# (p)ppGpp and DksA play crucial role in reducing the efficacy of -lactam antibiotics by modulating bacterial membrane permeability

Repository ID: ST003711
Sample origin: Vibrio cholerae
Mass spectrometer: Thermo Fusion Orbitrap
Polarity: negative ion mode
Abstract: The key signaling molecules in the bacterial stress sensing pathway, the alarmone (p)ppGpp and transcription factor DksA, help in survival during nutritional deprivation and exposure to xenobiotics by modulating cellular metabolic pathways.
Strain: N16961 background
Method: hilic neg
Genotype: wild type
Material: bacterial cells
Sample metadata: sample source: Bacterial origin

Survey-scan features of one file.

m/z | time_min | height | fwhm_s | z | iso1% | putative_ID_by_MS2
217.012 | 2.50 | 1.3e5 | 7 | - | - |
103.040 | 2.50 | 8.1e4 | 9 | - | - |
243.968 | 2.50 | 7.9e4 | 11 | - | - |
187.001 | 2.50 | 6.3e4 | 9 | - | - |
329.110 | 2.53 | 2.8e5 | 9 | 1 | 10 | C12H17N4O7-
255.822 | 2.56 | 7.2e4 | 18 | - | - |
306.058 | 2.59 | 6.1e4 | 16 | - | - |
135.031 | 2.62 | 1.7e6 | 28 | 1 | 6 | C5H3N4O-
279.039 | 2.62 | 8.7e5 | 16 | 1 | 9 |
302.066 | 2.62 | 4.5e5 | 18 | 1 | 10 |
243.062 | 2.62 | 2.7e5 | 28 | 1 | 11 |
257.819 | 2.62 | 7.6e4 | 16 | - | - |
171.008 | 2.65 | 1.2e5 | 18 | 1 | 7 |
128.959 | 2.65 | 7.4e4 | 16 | - | - |
208.964 | 2.65 | 6.8e4 | 16 | - | - |
312.095 | 2.68 | 9.1e4 | 23 | 1 | 13 |
274.093 | 2.71 | 4.4e6 | 7 | 1 | 12 | C11H16NO7-
310.070 | 2.71 | 5.0e5 | 9 | 1 | 12 | C11H17ClNO7-
549.194 | 2.71 | 3.1e5 | 7 | 1 | 28 | C22H33N2O14-
337.089 | 2.71 | 2.0e5 | 9 | 1 | 10 | C11H17N2O10-
348.026 | 2.71 | 1.1e5 | 7 | 1 | 12 |
374.019 | 2.71 | 1.1e5 | 9 | - | - |
326.111 | 2.77 | 1.7e5 | 30 | 1 | 13 |
266.090 | 2.77 | 6.8e4 | 30 | - | - |
318.029 | 2.77 | 6.7e4 | 7 | - | - |
218.103 | 2.80 | 4.3e6 | 7 | 1 | 10 |
300.182 | 2.80 | 6.3e5 | 7 | 1 | 16 | C15H26NO5-
254.080 | 2.80 | 4.6e5 | 7 | 1 | 11 | C9H17NO5 [M+Cl]-
160.061 | 2.80 | 4.4e5 | 7 | - | - | C6H11NO4 [M-H]-
231.135 | 2.80 | 1.5e5 | 7 | - | - | C10H19N2O4-
292.036 | 2.80 | 1.0e5 | 7 | - | - |
88.040 | 2.80 | 9.0e4 | 7 | - | - |
281.099 | 2.80 | 7.6e4 | 9 | - | - |
197.009 | 2.80 | 6.8e4 | 9 | - | - |
146.046 | 2.83 | 3.4e6 | 7 | 1 | 5 |
128.035 | 2.83 | 3.0e6 | 5 | 1 | 5 | C5H6NO3-
137.035 | 2.83 | 5.8e5 | 7 | - | - | C6H5N2O2-
188.093 | 2.83 | 4.3e5 | 7 | - | - | C8H14NO4-
116.035 | 2.83 | 2.5e5 | 7 | - | - | C4H6NO3-
131.035 | 2.83 | 1.5e5 | 9 | - | - |
74.025 | 2.83 | 1.4e5 | 7 | - | - |
75.009 | 2.83 | 1.3e5 | 9 | - | - |
362.084 | 2.83 | 1.1e5 | 7 | - | - | C12H16N3O10-
165.023 | 2.83 | 9.8e4 | 7 | - | - |
189.040 | 2.83 | 8.6e4 | 9 | - | - |
103.040 | 2.83 | 8.6e4 | 7 | - | - |
288.157 | 2.83 | 7.7e4 | 7 | - | - |
93.046 | 2.83 | 7.7e4 | 5 | - | - |
201.125 | 2.83 | 6.1e4 | 7 | - | - |
177.040 | 2.86 | 1.2e6 | 9 | 1 | 6 |
127.040 | 2.86 | 8.9e5 | 7 | 1 | 6 | C6H7O3-
171.030 | 2.86 | 7.0e5 | 7 | 1 | 7 | C7H7O5-
283.069 | 2.86 | 3.6e5 | 7 | - | - |
87.009 | 2.86 | 2.5e5 | 9 | 1 | 3 |
187.072 | 2.86 | 2.3e5 | 7 | - | - |
187.098 | 2.86 | 2.2e5 | 7 | 1 | 10 |
217.119 | 2.86 | 2.1e5 | 7 | - | - | C9H17N2O4-
258.146 | 2.86 | 1.9e5 | 7 | - | - | C11H20N3O4-
208.986 | 2.86 | 1.6e5 | 7 | - | - |
227.140 | 2.86 | 1.5e5 | 11 | 1 | 10 |
185.046 | 2.86 | 1.5e5 | 7 | - | - |
132.030 | 2.86 | 1.1e5 | 5 | - | - |
173.057 | 2.86 | 1.0e5 | 7 | - | - |
274.141 | 2.86 | 9.7e4 | 7 | - | - |
113.024 | 2.86 | 9.5e4 | 7 | - | - |
359.125 | 2.86 | 8.9e4 | 7 | - | - |
200.056 | 2.86 | 7.4e4 | 7 | - | - |
149.045 | 2.86 | 7.1e4 | 9 | - | - |
141.056 | 2.86 | 6.4e4 | 7 | - | - |
215.067 | 2.89 | 5.6e5 | 7 | 1 | 8 | C8H11N2O5-
426.315 | 2.89 | 5.0e5 | 5 | 1 | 26 |
105.019 | 2.89 | 2.2e5 | 14 | - | - | C3H5O4-
412.299 | 2.89 | 2.0e5 | 5 | - | - |
402.270 | 2.89 | 1.6e5 | 5 | - | - |
404.267 | 2.89 | 9.9e4 | 5 | - | - |
159.030 | 2.89 | 9.1e4 | 9 | - | - |
450.359 | 2.92 | 5.0e6 | 5 | 1 | 29 |
436.343 | 2.92 | 1.2e6 | 5 | 1 | 28 |
433.344 | 2.92 | 4.8e5 | 7 | 1 | 26 |
419.328 | 2.92 | 9.7e4 | 7 | - | - |
422.328 | 2.95 | 1.1e7 | 7 | 1 | 27 |
408.312 | 2.95 | 2.6e6 | 7 | 1 | 26 |
405.313 | 2.95 | 1.0e6 | 7 | 1 | 25 |
398.283 | 2.95 | 9.4e5 | 7 | 1 | 26 |
394.297 | 2.95 | 5.6e5 | 7 | 1 | 23 |
384.268 | 2.95 | 3.9e5 | 7 | 1 | 24 |
391.297 | 2.95 | 2.1e5 | 7 | - | - |
381.268 | 2.95 | 8.2e4 | 5 | - | - |
374.239 | 2.98 | 2.9e5 | 9 | 1 | 22 |
237.092 | 3.01 | 1.9e5 | 16 | 1 | 8 |
216.051 | 3.01 | 1.5e5 | 16 | 1 | 12 | C8H10NO6-
274.093 | 3.01 | 1.4e5 | 7 | - | - |
138.020 | 3.04 | 3.9e5 | 227 | - | - |
108.902 | 3.04 | 2.9e5 | 16 | - | - |
110.036 | 3.04 | 2.6e5 | 20 | 1 | 5 |
110.899 | 3.04 | 2.1e5 | 18 | - | - |
332.697 | 3.04 | 7.6e4 | 16 | - | - |
96.970 | 3.04 | 6.5e4 | 18 | - | - |
258.764 | 3.04 | 6.2e4 | 16 | - | - |
134.894 | 3.07 | 4.7e5 | 14 | - | - |
136.892 | 3.07 | 1.4e5 | 14 | - | - |
167.021 | 3.07 | 9.5e4 | 11 | - | - | C5H3N4O3-
115.076 | 3.07 | 9.2e4 | 188 | - | - |
267.074 | 3.13 | 2.5e6 | 39 | 1 | 11 |
303.050 | 3.13 | 5.5e5 | 12 | 1 | 10 |
341.006 | 3.13 | 1.1e5 | 14 | - | - |
115.004 | 3.18 | 7.4e4 | 50 | - | - | C4H3O4-
218.103 | 3.30 | 3.0e5 | 9 | 1 | 9 |
190.952 | 3.30 | 1.4e5 | 21 | 1 | 4 |
228.908 | 3.30 | 7.1e4 | 21 | - | - |
195.811 | 3.30 | 6.7e4 | 25 | - | - |
277.861 | 3.30 | 6.1e4 | 18 | - | - |
117.019 | 3.33 | 7.2e6 | 21 | 1 | 0 |
73.029 | 3.33 | 6.7e5 | 21 | 1 | 3 |
118.022 | 3.33 | 3.1e5 | 21 | 1 | 2 |
273.002 | 3.33 | 3.0e5 | 14 | 1 | 9 | C6H10O10P-
99.009 | 3.33 | 1.8e5 | 21 | 1 | 5 |
197.808 | 3.33 | 8.9e4 | 25 | - | - |
257.028 | 3.33 | 8.9e4 | 18 | 1 | 12 |
385.100 | 3.36 | 7.9e4 | 27 | 1 | 17 |
358.199 | 3.60 | 1.6e5 | 21 | 1 | 16 | C16H28N3O6-
128.959 | 3.69 | 6.3e4 | 105 | - | - |
150.042 | 3.78 | 3.7e5 | 30 | 1 | 6 | guanine, C5H5N5O [M-H]-
477.173 | 3.81 | 2.0e5 | 20 | 1 | 20 |
300.182 | 3.83 | 9.4e4 | 11 | 1 | 17 | C15H26NO5-
177.040 | 3.86 | 7.9e4 | 46 | - | - | C6H9O6-
218.947 | 3.92 | 9.6e4 | 41 | 1 | 7 |
137.036 | 3.95 | 8.2e4 | 11 | - | - | C6H5N2O2-
332.833 | 3.95 | 7.1e4 | 48 | - | - |
404.904 | 3.98 | 1.3e5 | 30 | 1 | 12 |
330.835 | 3.98 | 9.4e4 | 46 | - | - |
328.992 | 4.01 | 2.6e5 | 27 | 1 | 13 |
366.948 | 4.01 | 2.2e5 | 27 | 1 | 13 | C6H9O14P2-
332.992 | 4.01 | 2.0e5 | 21 | 1 | 10 |
182.970 | 4.01 | 1.5e5 | 37 | 1 | 6 |
355.948 | 4.01 | 1.4e5 | 32 | 1 | 8 |
145.014 | 4.04 | 3.5e6 | 34 | 1 | 5 | C5H5O5-
101.024 | 4.04 | 1.2e6 | 35 | - | - | C4H5O3-
256.903 | 4.04 | 2.1e5 | 43 | 1 | 6 |
388.930 | 4.04 | 6.4e4 | 30 | - | - |
136.892 | 4.10 | 9.2e4 | 48 | - | - |
146.046 | 4.13 | 3.9e5 | 11 | 1 | 4 |
200.056 | 4.22 | 7.7e4 | 16 | 1 | 13 |
245.043 | 4.28 | 9.0e5 | 23 | 1 | 7 | C6H14O8P-
128.035 | 4.43 | 4.9e5 | 9 | 1 | 5 |
162.839 | 4.43 | 6.8e4 | 82 | - | - |
164.072 | 4.54 | 7.2e5 | 41 | 1 | 9 | C9H11NO2 [M-H]-
116.928 | 4.54 | 9.7e4 | 53 | - | - |
256.059 | 4.57 | 1.1e6 | 41 | 1 | 9 |
283.078 | 4.57 | 1.2e5 | 35 | 1 | 9 |
130.087 | 4.66 | 2.3e6 | 27 | 1 | 6 | C6H12NO2-
179.056 | 4.69 | 8.6e4 | 34 | - | - |
117.019 | 4.75 | 3.5e6 | 12 | 1 | 4 |
99.009 | 4.75 | 8.3e4 | 12 | - | - |
338.109 | 4.75 | 6.8e4 | 12 | 1 | 18 | C12H20NO10-
190.952 | 4.75 | 6.7e4 | 12 | - | - |
273.002 | 4.75 | 6.6e4 | 9 | - | - |
73.029 | 4.78 | 3.2e5 | 12 | 1 | 3 |
282.085 | 4.84 | 1.2e6 | 32 | 1 | 11 |
215.033 | 4.84 | 8.7e5 | 30 | 1 | 6 |
318.061 | 4.84 | 8.0e5 | 7 | 1 | 11 |
237.062 | 4.84 | 3.3e5 | 25 | 1 | 9 | C8H13O8-
344.183 | 4.84 | 1.8e5 | 16 | 1 | 15 | C15H26N3O6-
601.153 | 4.84 | 1.2e5 | 11 | 1 | 20 |
132.868 | 4.84 | 1.1e5 | 7 | - | - |
258.764 | 4.84 | 8.1e4 | 59 | - | - |
185.045 | 4.93 | 4.4e5 | 13 | 1 | 9 | C8H9O5-
141.056 | 4.93 | 2.5e5 | 13 | 1 | 8 |
332.697 | 4.93 | 9.5e4 | 32 | - | - |
199.805 | 4.93 | 6.5e4 | 28 | - | - |
97.066 | 4.96 | 2.2e5 | 13 | - | - |
334.694 | 4.96 | 7.3e4 | 27 | - | - |
257.819 | 5.08 | 7.6e4 | 25 | - | - |
160.842 | 5.17 | 2.0e5 | 32 | - | - |
162.839 | 5.17 | 2.0e5 | 30 | - | - |
92.928 | 5.17 | 9.4e4 | 34 | - | - |
255.822 | 5.17 | 7.1e4 | 27 | - | - |
164.836 | 5.17 | 6.4e4 | 32 | - | - |
195.811 | 5.23 | 1.2e5 | 43 | - | - |
115.004 | 5.26 | 1.1e6 | 12 | 1 | 4 |
148.044 | 5.26 | 2.4e5 | 23 | 1 | 6 |
231.015 | 5.26 | 8.0e4 | 9 | 1 | 10 | C8H7O8-
188.936 | 5.26 | 8.0e4 | 12 | - | - |
199.805 | 5.26 | 7.0e4 | 18 | - | - |
197.808 | 5.28 | 1.6e5 | 18 | - | - |
118.022 | 5.31 | 8.3e4 | 12 | - | - |
217.048 | 5.37 | 4.4e5 | 18 | 1 | 7 |
181.072 | 5.40 | 2.8e5 | 16 | 1 | 7 |
237.092 | 5.43 | 6.5e4 | 9 | - | - |
215.033 | 5.46 | 1.8e6 | 14 | 1 | 7 |
146.082 | 5.46 | 1.8e5 | 16 | 1 | 6 | C6H12NO3-
161.045 | 5.46 | 7.5e4 | 18 | 1 | 5 | C6H9O5-
143.035 | 5.46 | 6.1e4 | 16 | 1 | 8 |
116.072 | 5.49 | 8.7e5 | 16 | 1 | 5 |
179.056 | 5.49 | 3.6e5 | 16 | 1 | 7 |
113.024 | 5.49 | 6.2e4 | 18 | - | - |
499.650 | 5.49 | 6.1e4 | 11 | 2 | 41 |
147.030 | 5.55 | 1.1e6 | 11 | 1 | 5 | C5H7O5-
129.019 | 5.55 | 3.0e5 | 11 | 1 | 5 |
180.067 | 5.55 | 2.2e5 | 16 | - | - |
114.056 | 5.61 | 6.4e5 | 12 | 1 | 5 |
245.043 | 5.61 | 2.4e5 | 9 | 1 | 6 | C6H14O8P-
174.041 | 5.61 | 1.3e5 | 11 | 1 | 7 |
145.014 | 5.70 | 1.2e6 | 11 | 1 | 6 | C5H5O5-
101.024 | 5.70 | 5.0e5 | 12 | 1 | 4 | C4H5O3-
256.903 | 5.70 | 9.7e4 | 11 | 1 | 5 |
182.970 | 5.70 | 8.8e4 | 11 | - | - |
227.937 | 5.70 | 7.1e4 | 11 | - | - |
217.003 | 5.73 | 2.2e5 | 50 | 1 | 7 |
142.975 | 5.76 | 3.5e5 | 66 | 1 | 4 |
237.062 | 5.79 | 1.0e5 | 14 | 1 | 11 | C8H13O8-
127.001 | 5.79 | 1.0e5 | 60 | - | - |
132.946 | 5.79 | 9.3e4 | 34 | - | - |
257.934 | 5.91 | 1.1e5 | 5 | - | - |
219.978 | 5.91 | 1.1e5 | 18 | - | - |
403.556 | 5.91 | 6.7e4 | 11 | 2 | 37 |
331.055 | 5.93 | 2.0e6 | 7 | 1 | 10 |
147.030 | 5.93 | 1.2e6 | 9 | 1 | 5 | C5H7O5-
369.011 | 5.93 | 6.2e5 | 5 | 1 | 10 |
174.041 | 5.93 | 5.1e5 | 7 | - | - |
129.019 | 5.93 | 4.0e5 | 7 | 1 | 4 |
315.081 | 5.93 | 3.0e5 | 7 | 1 | 10 | C10H16N2NaO8-
554.020 | 5.93 | 2.6e5 | 5 | 1 | 15 |
353.037 | 5.93 | 2.0e5 | 7 | 1 | 10 |
516.064 | 5.93 | 2.0e5 | 5 | 1 | 25 |
184.002 | 5.93 | 1.6e5 | 18 | 1 | 5 |
293.099 | 5.93 | 1.5e5 | 7 | - | - |
538.046 | 5.93 | 1.0e5 | 5 | - | - |
156.030 | 5.93 | 9.1e4 | 7 | - | - |
390.993 | 5.93 | 7.9e4 | 5 | - | - |
739.030 | 5.93 | 7.3e4 | 5 | - | - |
146.023 | 5.93 | 7.2e4 | 7 | - | - |
146.066 | 5.93 | 6.9e4 | 12 | - | - |
382.551 | 5.93 | 6.8e4 | 7 | - | - |
168.028 | 5.93 | 6.7e4 | 14 | - | - |
146.046 | 5.96 | 3.5e7 | 16 | 1 | 5 | C5H8NO4-
133.014 | 5.96 | 1.4e7 | 12 | 1 | 4 | C4H5O5-
128.035 | 5.96 | 3.8e6 | 16 | 1 | 5 |
102.056 | 5.96 | 1.7e6 | 16 | - | - | C4H8NO2-
115.004 | 5.96 | 1.6e6 | 11 | 1 | 4 |
558.064 | 5.96 | 9.1e5 | 11 | 1 | 16 | C15H22N5O14P2-
229.035 | 5.96 | 2.0e5 | 9 | 1 | 10 |
71.014 | 5.96 | 1.5e5 | 11 | - | - |
147.043 | 5.96 | 1.3e5 | 14 | - | - |
247.046 | 5.96 | 1.2e5 | 9 | - | - |
743.074 | 5.96 | 7.3e4 | 5 | - | - |
596.021 | 5.96 | 6.6e4 | 11 | - | - |
420.090 | 5.96 | 6.3e4 | 9 | 1 | 21 |
606.075 | 5.99 | 6.9e5 | 10 | 1 | 17 |
338.544 | 5.99 | 3.2e5 | 9 | 2 | 21 |
678.096 | 5.99 | 1.7e5 | 9 | 1 | 24 |
302.534 | 5.99 | 7.3e4 | 10 | 2 | 23 |
644.031 | 5.99 | 6.7e4 | 10 | - | - |
88.040 | 6.02 | 3.4e5 | 10 | 1 | 3 |
233.030 | 6.02 | 2.9e5 | 12 | 1 | 9 | C8H9O8-
260.078 | 6.02 | 1.9e5 | 9 | 1 | 10 |
242.067 | 6.02 | 7.8e4 | 9 | 1 | 14 |
191.067 | 6.02 | 6.4e4 | 7 | - | - |
717.295 | 6.02 | 6.3e4 | 7 | 1 | 31 |
246.062 | 6.05 | 1.9e5 | 10 | 1 | 11 | C9H12NO7-
145.014 | 6.05 | 1.8e5 | 16 | 1 | 5 | C5H5O5-
228.052 | 6.05 | 9.2e4 | 10 | 1 | 12 |
321.050 | 6.05 | 6.1e4 | 12 | - | - |
565.048 | 6.08 | 4.2e5 | 9 | 1 | 16 | Uridine diphosphate glucose, C15H24N2O17P2 [M-H]-
213.017 | 6.08 | 1.1e5 | 11 | - | - |
103.059 | 6.08 | 8.5e4 | 10 | - | - |
531.065 | 6.08 | 8.5e4 | 12 | 1 | 15 |
146.025 | 6.08 | 7.4e4 | 7 | - | - |
191.020 | 6.11 | 4.4e6 | 25 | 1 | 6 | Citric acid, C6H8O7 [M-H]-
488.162 | 6.11 | 6.1e5 | 7 | 1 | 17 |
118.051 | 6.11 | 4.9e5 | 11 | 1 | 5 | C4H8NO3-
233.078 | 6.11 | 2.8e5 | 9 | 1 | 9 |
98.025 | 6.11 | 2.3e5 | 18 | 1 | 5 |
247.094 | 6.11 | 1.8e5 | 11 | 1 | 10 | C9H15N2O6-
132.030 | 6.11 | 1.5e5 | 14 | - | - | C4H7NO4 [M-H]-
318.060 | 6.11 | 1.5e5 | 14 | 1 | 10 | C8H17NO10P-
244.023 | 6.11 | 1.4e5 | 9 | - | - |
618.086 | 6.11 | 1.2e5 | 11 | 1 | 19 |
343.050 | 6.11 | 1.1e5 | 7 | 2 | 36 |
330.061 | 6.11 | 8.5e4 | 11 | - | - |
493.109 | 6.11 | 8.4e4 | 12 | 1 | 14 |
281.979 | 6.11 | 7.6e4 | 19 | - | - |
205.035 | 6.11 | 6.8e4 | 18 | - | - |
146.024 | 6.11 | 6.2e4 | 9 | - | - |
168.991 | 6.14 | 5.4e5 | 16 | 1 | 4 | C3H6O6P-
111.009 | 6.14 | 3.6e5 | 25 | 1 | 6 |
401.130 | 6.14 | 2.2e5 | 11 | 1 | 16 |
96.960 | 6.14 | 1.5e5 | 14 | - | - |
316.044 | 6.14 | 1.0e5 | 14 | 1 | 9 |
511.107 | 6.14 | 9.9e4 | 7 | - | - |
289.104 | 6.14 | 9.4e4 | 9 | 1 | 12 |
346.056 | 6.17 | 2.4e6 | 16 | 1 | 11 |
171.006 | 6.17 | 1.5e6 | 18 | 1 | 3 | C3H8O6P-
595.664 | 6.17 | 5.9e5 | 9 | 2 | 44 |
341.005 | 6.17 | 1.5e5 | 9 | - | - |
160.061 | 6.17 | 1.2e5 | 14 | 1 | 7 |
516.054 | 6.17 | 7.6e4 | 7 | - | - |
493.027 | 6.17 | 7.3e4 | 11 | - | - |
518.070 | 6.17 | 6.6e4 | 9 | - | - |
275.089 | 6.17 | 6.2e4 | 11 | - | - |
495.043 | 6.17 | 6.1e4 | 9 | - | - |
323.029 | 6.20 | 9.0e5 | 18 | 1 | 10 |
229.012 | 6.20 | 4.3e5 | 18 | 1 | 5 | C5H10O8P-
524.626 | 6.20 | 1.1e5 | 7 | 2 | 36 |
74.025 | 6.20 | 1.1e5 | 12 | - | - |
444.033 | 6.20 | 9.0e4 | 19 | 1 | 11 | C10H16N5O11P2-
535.085 | 6.20 | 7.7e4 | 9 | 2 | 36 |
318.512 | 6.20 | 7.2e4 | 9 | - | - |
343.020 | 6.20 | 7.2e4 | 9 | - | - |
305.028 | 6.20 | 6.1e4 | 11 | - | - |
300.049 | 6.23 | 1.9e5 | 14 | 1 | 8 |
138.980 | 6.23 | 7.6e4 | 12 | - | - | C2H4O5P-
245.114 | 6.26 | 2.1e5 | 11 | 1 | 10 |
426.022 | 6.26 | 8.2e4 | 21 | 1 | 9 |
227.104 | 6.26 | 8.0e4 | 11 | - | - |
259.023 | 6.29 | 2.6e6 | 14 | 1 | 6 |
322.045 | 6.29 | 4.5e5 | 14 | 1 | 10 |
145.062 | 6.29 | 3.1e5 | 9 | - | - | Glutamine, C5H10N2O3 [M-H]-
362.051 | 6.32 | 4.7e5 | 14 | 1 | 12 |
357.000 | 6.32 | 4.3e5 | 9 | 1 | 8 | C6H15O13P2-
341.109 | 6.32 | 3.6e5 | 11 | 1 | 13 |
187.109 | 6.32 | 2.5e5 | 9 | 1 | 7 |
154.975 | 6.32 | 2.0e5 | 18 | 1 | 2 |
161.045 | 6.32 | 1.6e5 | 11 | 1 | 7 |
377.086 | 6.32 | 1.5e5 | 12 | 1 | 11 |
338.989 | 6.32 | 1.5e5 | 23 | 1 | 6 | C6H13O12P2-
131.046 | 6.32 | 1.4e5 | 9 | - | - |
420.022 | 6.32 | 6.8e4 | 9 | - | - |
394.955 | 6.32 | 6.6e4 | 12 | - | - |
104.035 | 6.32 | 6.5e4 | 11 | - | - |
96.969 | 6.35 | 2.7e6 | 16 | - | - | H2O4P-
78.959 | 6.35 | 4.6e5 | 14 | - | - |
439.086 | 6.35 | 2.2e5 | 9 | 1 | 14 | C12H24O15P-
184.986 | 6.35 | 1.0e5 | 21 | - | - | C3H6O7P-
537.063 | 6.35 | 7.6e4 | 7 | - | - |
305.069 | 6.35 | 7.1e4 | 9 | 2 | 23 |
611.145 | 6.35 | 6.7e4 | 9 | 1 | 22 |
268.984 | 6.35 | 6.3e4 | 18 | - | - |
194.947 | 6.38 | 7.6e5 | 12 | - | - |
214.049 | 6.38 | 4.7e5 | 7 | 1 | 5 | C5H13NO6P-
176.936 | 6.38 | 3.7e5 | 11 | - | - |
292.924 | 6.38 | 1.9e5 | 9 | - | - |
428.856 | 6.38 | 9.6e4 | 14 | - | - |
196.895 | 6.38 | 6.9e4 | 9 | - | - |
312.026 | 6.38 | 6.1e4 | 7 | - | - |
460.205 | 6.40 | 1.8e5 | 9 | 1 | 18 | C18H30N5O9-
330.880 | 6.40 | 1.8e5 | 16 | - | - |
232.902 | 6.40 | 1.7e5 | 16 | - | - |
368.835 | 6.43 | 8.4e4 | 18 | - | - |
466.812 | 6.46 | 7.0e4 | 14 | - | - |
170.902 | 6.52 | 8.7e4 | 32 | - | - |
154.062 | 6.55 | 1.2e5 | 39 | 1 | 8 | C6H9N3O2 [M-H]-
250.133 | 6.55 | 1.0e5 | 9 | - | - |
134.894 | 6.55 | 7.4e4 | 55 | - | - |
108.902 | 6.61 | 6.2e4 | 30 | - | - |
563.183 | 6.70 | 3.7e5 | 9 | 1 | 22 |
503.162 | 6.70 | 3.2e5 | 9 | 1 | 19 |
539.139 | 6.70 | 1.5e5 | 9 | 1 | 23 |
601.139 | 6.70 | 6.7e4 | 9 | 1 | 17 |
155.002 | 6.82 | 7.4e4 | 43 | - | - |
235.076 | 6.85 | 1.3e5 | 11 | 1 | 10 | C8H15N2O4S-
665.215 | 6.91 | 3.9e5 | 7 | 1 | 28 |
189.088 | 6.91 | 2.4e5 | 9 | 1 | 7 | C7H13N2O4-
725.236 | 6.91 | 1.2e5 | 9 | 1 | 26 |
134.047 | 7.05 | 6.8e4 | 74 | 1 | 6 | C5H4N5-
294.903 | 7.08 | 2.2e5 | 11 | 1 | 5 |
128.959 | 7.08 | 1.6e5 | 9 | - | - |
156.991 | 7.11 | 3.1e7 | 11 | 1 | 4 |
142.975 | 7.11 | 3.6e6 | 11 | 1 | 3 |
352.945 | 7.11 | 3.4e6 | 7 | 1 | 9 |
254.968 | 7.11 | 2.1e6 | 7 | 1 | 6 |
450.922 | 7.11 | 1.4e6 | 7 | 1 | 10 |
310.935 | 7.11 | 8.1e5 | 9 | 1 | 6 |
338.929 | 7.11 | 7.2e5 | 7 | 1 | 8 |
408.911 | 7.11 | 6.8e5 | 7 | 1 | 8 |
548.899 | 7.11 | 5.1e5 | 7 | 1 | 12 |
506.888 | 7.11 | 4.0e5 | 7 | 1 | 11 |
436.906 | 7.11 | 3.4e5 | 7 | 1 | 10 |
240.952 | 7.11 | 3.0e5 | 7 | 1 | 5 |
392.880 | 7.11 | 2.1e5 | 11 | 1 | 9 |
646.876 | 7.11 | 2.1e5 | 7 | - | - |
588.834 | 7.11 | 2.0e5 | 9 | 1 | 12 |
132.946 | 7.11 | 2.0e5 | 41 | - | - |
686.812 | 7.11 | 1.9e5 | 7 | 1 | 18 |
394.896 | 7.11 | 1.6e5 | 9 | - | - |
490.857 | 7.11 | 1.6e5 | 9 | - | - |
534.884 | 7.11 | 1.5e5 | 7 | - | - |
296.919 | 7.11 | 1.3e5 | 9 | - | - |
492.873 | 7.11 | 1.1e5 | 7 | - | - |
784.789 | 7.11 | 1.0e5 | 7 | - | - |
604.866 | 7.11 | 9.1e4 | 7 | - | - |
648.875 | 7.11 | 8.6e4 | 7 | - | - |
328.901 | 7.11 | 7.6e4 | 9 | - | - |
672.796 | 7.11 | 7.6e4 | 7 | - | - |
648.856 | 7.11 | 7.3e4 | 7 | - | - |
452.902 | 7.11 | 7.0e4 | 7 | - | - |
158.970 | 7.11 | 6.9e4 | 14 | - | - |
550.879 | 7.11 | 6.7e4 | 7 | - | - |
632.861 | 7.11 | 6.7e4 | 7 | - | - |
134.943 | 7.11 | 6.4e4 | 16 | - | - |
